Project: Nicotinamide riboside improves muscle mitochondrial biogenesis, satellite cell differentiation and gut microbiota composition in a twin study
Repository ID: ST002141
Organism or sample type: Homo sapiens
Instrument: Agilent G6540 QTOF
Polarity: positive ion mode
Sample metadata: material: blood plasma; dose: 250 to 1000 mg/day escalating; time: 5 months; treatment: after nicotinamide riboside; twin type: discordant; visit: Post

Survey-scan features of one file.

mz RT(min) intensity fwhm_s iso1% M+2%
824.770 10.92 4.4e2 11 - -
676.679 10.93 4.0e2 26 - -
290.283 10.93 3.9e2 8 - -
395.358 10.94 8.8e2 6 - -
235.002 10.94 4.6e2 4 - -
297.239 10.94 4.5e2 6 - -
632.422 10.94 4.2e2 12 - -
306.277 10.94 4.1e2 3 - -
702.541 10.95 5.0e2 7 - -
516.424 10.95 5.0e2 23 - -
352.233 10.95 4.1e2 4 - -
377.326 10.96 8.9e2 15 - -
229.200 10.96 7.9e2 10 - -
442.262 10.96 7.1e2 4 - -
618.402 10.96 7.1e2 4 - -
227.174 10.96 7.0e2 20 - -
230.177 10.96 6.6e2 7 - -
177.128 10.96 6.2e2 15 - -
472.272 10.97 6.5e2 6 - -
352.317 10.97 4.5e2 6 - -
124.039 10.97 4.4e2 5 - -
502.287 10.98 6.2e2 15 - -
245.192 10.98 6.0e2 9 - -
363.309 10.98 5.9e2 7 - -
746.558 10.98 4.8e2 5 - -
602.366 10.99 5.6e2 16 - -
148.111 10.99 4.1e2 6 - -
207.103 10.99 4.1e2 7 - -
334.308 11.00 6.7e2 15 - -
378.322 11.00 5.1e2 14 - -
586.453 11.00 4.4e2 3 - -
924.022 11.00 4.0e2 11 - -
377.324 11.02 1.3e3 4 - -
429.341 11.02 7.0e2 10 - -
300.130 11.02 6.8e2 18 - -
572.457 11.02 5.1e2 5 - -
145.076 11.02 4.9e2 12 - -
182.962 11.02 4.2e2 4 - -
620.377 11.03 1.4e3 18 - -
298.311 11.03 8.9e2 7 - -
410.353 11.03 6.0e2 4 - -
484.401 11.03 5.4e2 4 - -
297.244 11.03 4.9e2 7 - -
352.233 11.04 8.9e2 9 - -
618.364 11.04 7.3e2 9 - -
309.297 11.04 7.0e2 17 - -
454.376 11.04 5.4e2 5 - -
169.085 11.04 5.1e2 9 - -
619.367 11.04 5.1e2 9 - -
588.376 11.04 5.0e2 11 - -
601.471 11.04 4.6e2 15 - -
442.266 11.05 8.7e2 16 - -
386.253 11.05 8.6e2 7 - -
193.143 11.05 7.0e2 12 - -
279.162 11.05 6.3e2 13 - -
688.516 11.06 7.0e2 21 - -
325.199 11.06 5.9e2 7 - -
319.283 11.06 5.7e2 9 - -
109.076 11.07 1.1e3 3 - -
382.243 11.07 1.0e3 13 - -
557.443 11.07 9.6e2 21 - -
201.102 11.07 7.4e2 5 - -
228.230 11.07 6.9e2 15 - -
400.256 11.07 6.0e2 5 - -
632.425 11.07 5.5e2 11 - -
290.283 11.07 5.5e2 9 - -
283.181 11.07 5.3e2 7 - -
263.163 11.07 4.3e2 11 - -
326.341 11.08 1.4e3 15 28 -
285.298 11.08 1.3e3 29 - -
234.221 11.08 8.4e2 9 - -
377.324 11.09 1.4e3 7 - -
472.275 11.09 9.6e2 10 - -
452.355 11.09 5.4e2 3 - -
137.112 11.09 4.6e2 6 - -
924.013 11.09 4.2e2 44 - -
306.278 11.09 4.1e2 10 - -
621.383 11.10 6.7e2 16 - -
123.095 11.11 9.7e2 9 - -
412.254 11.11 8.9e2 9 - -
245.193 11.11 7.7e2 7 - -
372.345 11.11 6.7e2 49 - -
211.168 11.11 6.3e2 4 - -
119.088 11.11 4.4e2 7 - -
703.526 11.11 4.3e2 7 - -
396.328 11.11 3.9e2 4 - -
333.301 11.12 8.8e2 9 - -
277.199 11.12 7.4e2 13 - -
251.155 11.12 6.6e2 12 - -
177.126 11.12 5.9e2 6 - -
532.298 11.12 5.8e2 13 - -
243.137 11.12 5.7e2 3 - -
227.172 11.13 1.4e3 8 - -
615.480 11.13 6.4e2 10 - -
746.561 11.13 4.7e2 14 - -
387.257 11.13 4.6e2 11 - -
319.286 11.14 5.8e2 13 - -
200.164 11.14 5.2e2 15 - -
92.933 11.14 4.7e2 24 - -
298.345 11.14 4.3e2 9 - -
601.469 11.15 6.2e2 35 - -
213.145 11.15 5.5e2 10 - -
555.355 11.15 5.0e2 11 - -
270.122 11.15 4.4e2 6 - -
462.319 11.16 5.4e2 10 - -
440.365 11.16 4.8e2 10 - -
223.217 11.16 4.4e2 7 - -
326.303 11.16 4.3e2 6 - -
588.373 11.16 4.0e2 6 - -
212.145 11.17 2.1e3 24 - -
760.580 11.17 5.4e2 21 - -
716.546 11.17 4.1e2 5 - -
123.055 11.18 7.5e2 11 - -
224.129 11.18 6.6e2 16 - -
206.189 11.18 6.5e2 7 - -
149.024 11.18 5.2e2 4 - -
197.081 11.18 5.1e2 6 - -
732.543 11.18 4.7e2 10 - -
577.367 11.18 4.5e2 5 47 -
711.209 11.18 3.9e2 24 - -
234.097 11.19 7.0e2 37 - -
659.510 11.19 6.8e2 14 - -
396.355 11.19 6.4e2 3 - -
618.392 11.19 6.2e2 7 - -
392.287 11.19 5.8e2 10 - -
629.504 11.19 4.4e2 20 - -
255.206 11.19 4.4e2 6 - -
378.325 11.20 9.8e2 24 36 -
262.251 11.20 6.0e2 7 - -
352.317 11.20 5.1e2 4 - -
430.388 11.20 5.0e2 7 - -
309.225 11.20 4.6e2 3 - -
196.126 11.20 4.6e2 13 - -
344.228 11.21 1.1e3 23 - -
297.245 11.21 4.9e2 10 - -
311.185 11.21 4.7e2 10 - -
528.429 11.21 4.3e2 9 - -
425.366 11.22 9.9e2 22 - -
230.175 11.22 7.6e2 31 - -
206.139 11.22 7.2e2 29 - -
665.460 11.22 6.5e2 24 - -
172.169 11.22 6.0e2 40 - -
564.358 11.22 5.8e2 27 - -
542.429 11.22 4.9e2 9 - -
400.307 11.22 4.2e2 10 - -
272.222 11.22 4.2e2 5 - -
283.178 11.23 7.1e2 4 - -
643.407 11.23 5.5e2 6 - -
270.317 11.23 4.7e2 7 - -
208.133 11.23 4.5e2 9 - -
542.443 11.23 4.0e2 9 - -
266.219 11.23 4.0e2 2 - -
363.310 11.24 1.2e3 30 - -
201.104 11.24 7.8e2 7 - -
195.185 11.24 6.2e2 10 - -
298.347 11.24 6.1e2 9 - -
124.039 11.24 4.9e2 30 - -
176.143 11.24 4.9e2 5 - -
226.122 11.24 4.9e2 16 - -
498.400 11.24 4.7e2 11 - -
240.196 11.24 4.5e2 13 - -
147.054 11.24 4.2e2 4 - -
284.330 11.25 1.1e3 21 - -
354.337 11.25 8.3e2 19 - -
365.345 11.25 6.8e2 27 - -
309.302 11.25 6.7e2 4 - -
396.332 11.25 6.3e2 24 - -
462.324 11.25 6.3e2 10 - -
243.135 11.25 6.0e2 13 - -
364.306 11.25 5.1e2 6 - -
169.126 11.25 5.1e2 4 - -
432.281 11.26 1.0e3 22 - -
256.263 11.26 9.9e2 17 - -
89.060 11.26 7.8e2 13 - -
133.077 11.26 6.2e2 9 - -
423.276 11.26 4.8e2 4 - -
577.360 11.26 4.7e2 5 - -
396.361 11.26 4.1e2 4 - -
381.340 11.27 8.8e2 26 - -
214.181 11.27 7.8e2 18 - -
270.315 11.27 7.6e2 4 - -
213.199 11.27 6.2e2 5 - -
429.343 11.27 6.1e2 9 - -
632.418 11.27 4.9e2 4 - -
497.424 11.28 1.2e3 27 - -
402.358 11.28 8.9e2 9 - -
239.080 11.28 8.5e2 10 - -
325.203 11.28 7.7e2 20 - -
300.290 11.28 6.5e2 24 - -
229.198 11.29 1.4e3 39 - -
476.306 11.29 7.9e2 23 - -
306.278 11.29 5.3e2 9 - -
225.191 11.29 4.2e2 14 - -
272.258 11.30 1.1e3 21 - -
277.198 11.30 7.6e2 5 - -
131.929 11.30 7.3e2 4 - -
181.169 11.30 6.8e2 16 - -
223.216 11.30 5.1e2 11 - -
179.126 11.30 4.7e2 4 - -
652.411 11.30 4.0e2 11 - -
